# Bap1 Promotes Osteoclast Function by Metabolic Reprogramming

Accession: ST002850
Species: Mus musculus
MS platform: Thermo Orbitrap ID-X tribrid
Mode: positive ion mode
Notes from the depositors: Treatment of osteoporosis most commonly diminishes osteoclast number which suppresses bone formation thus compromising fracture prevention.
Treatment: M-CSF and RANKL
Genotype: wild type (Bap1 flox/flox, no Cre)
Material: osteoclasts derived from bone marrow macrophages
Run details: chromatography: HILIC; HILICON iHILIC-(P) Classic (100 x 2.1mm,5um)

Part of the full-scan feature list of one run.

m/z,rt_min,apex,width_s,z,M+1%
164.092,4.13,3.6e4,12,-,-
331.161,4.13,3.4e4,10,-,-
318.166,4.13,3.0e4,32,-,-
285.217,4.13,2.7e4,26,-,-
561.288,4.13,1.8e4,9,-,-
301.151,4.13,1.7e4,16,-,-
421.256,4.13,1.7e4,17,-,-
455.225,4.13,1.4e4,19,-,-
308.061,4.13,1.3e4,9,-,-
248.124,4.16,1.4e5,10,-,-
364.221,4.16,1.4e5,9,2,39
247.129,4.16,9.1e4,9,-,-
173.092,4.16,8.1e4,7,-,-
227.114,4.16,8.0e4,7,-,-
384.188,4.16,4.6e4,10,-,-
231.097,4.16,4.1e4,9,-,-
393.250,4.16,3.8e4,16,-,-
104.053,4.16,3.6e4,5,-,-
238.093,4.16,3.4e4,10,-,-
443.225,4.16,3.1e4,7,-,-
384.097,4.16,2.7e4,14,-,-
181.064,4.16,2.6e4,12,-,-
334.708,4.16,2.0e4,10,-,-
270.145,4.16,2.0e4,28,-,-
98.060,4.16,1.4e4,34,-,-
69.070,4.16,1.4e4,12,-,-
113.071,4.16,1.2e4,16,-,-
302.305,4.19,1.4e5,14,1,27
248.149,4.19,1.2e5,12,-,-
799.449,4.19,1.1e5,9,2,88
218.113,4.19,1.0e5,7,-,-
203.103,4.19,8.8e4,5,-,-
543.361,4.19,6.8e4,12,1,31
244.079,4.19,3.9e4,12,-,-
304.150,4.19,3.7e4,9,-,-
506.244,4.19,3.3e4,10,-,-
435.209,4.19,3.1e4,7,-,-
281.113,4.19,3.0e4,9,-,-
352.180,4.19,3.0e4,7,-,-
244.649,4.19,2.7e4,14,-,-
398.203,4.19,2.6e4,10,-,-
234.108,4.19,2.5e4,9,-,-
583.812,4.19,2.4e4,7,-,-
376.183,4.19,2.4e4,16,-,-
555.361,4.19,2.2e4,26,-,-
474.329,4.19,2.1e4,12,-,-
380.228,4.19,1.6e4,14,-,-
944.475,4.19,1.5e4,7,-,-
335.156,4.19,1.4e4,18,-,-
148.097,4.22,4.7e4,11,-,-
300.290,4.22,4.7e4,18,1,21
264.119,4.22,3.0e4,7,-,-
195.123,4.22,2.7e4,14,-,-
760.404,4.22,2.7e4,7,2,55
245.150,4.22,2.6e4,28,-,-
391.237,4.22,2.4e4,21,-,-
239.149,4.22,2.4e4,18,-,-
512.173,4.22,2.2e4,12,-,-
111.080,4.22,1.7e4,44,-,-
278.184,4.22,1.6e4,17,-,-
156.077,4.22,1.3e4,17,-,-
538.281,4.25,9.7e4,12,1,39
244.129,4.25,8.9e4,9,-,-
488.290,4.25,8.3e4,12,1,27
173.479,4.25,6.5e4,18,-,-
674.408,4.25,6.4e4,9,-,-
102.055,4.25,5.6e4,11,-,-
95.024,4.25,4.6e4,11,-,-
272.197,4.25,4.5e4,9,-,-
153.041,4.25,4.3e4,9,-,-
127.073,4.25,4.2e4,39,-,-
213.123,4.25,4.1e4,21,-,-
113.048,4.25,4.0e4,12,-,-
415.211,4.25,3.6e4,16,-,-
151.058,4.25,3.2e4,7,-,-
419.243,4.25,2.7e4,30,-,-
580.291,4.25,2.7e4,14,2,87
388.183,4.25,2.3e4,12,-,-
344.182,4.25,2.0e4,14,-,-
245.090,4.25,2.0e4,9,-,-
488.275,4.25,1.9e4,14,-,-
135.067,4.25,1.7e4,19,-,-
460.240,4.25,1.6e4,19,-,-
138.066,4.25,1.4e4,76,-,-
513.303,4.25,1.4e4,11,-,-
127.087,4.25,1.3e4,25,-,-
74.060,4.25,1.3e4,43,-,-
103.131,4.25,1.3e4,34,-,-
292.200,4.25,1.1e4,12,-,-
458.272,4.28,1.3e5,11,-,-
266.075,4.28,1.2e5,12,-,-
660.880,4.28,7.2e4,11,2,56
258.181,4.28,6.6e4,16,-,-
455.181,4.28,6.2e4,14,-,-
170.118,4.28,6.0e4,20,-,-
522.275,4.28,5.2e4,11,-,-
715.410,4.28,4.8e4,7,-,-
392.710,4.28,4.2e4,7,2,57
348.067,4.28,4.2e4,9,-,-
389.203,4.28,4.1e4,14,-,-
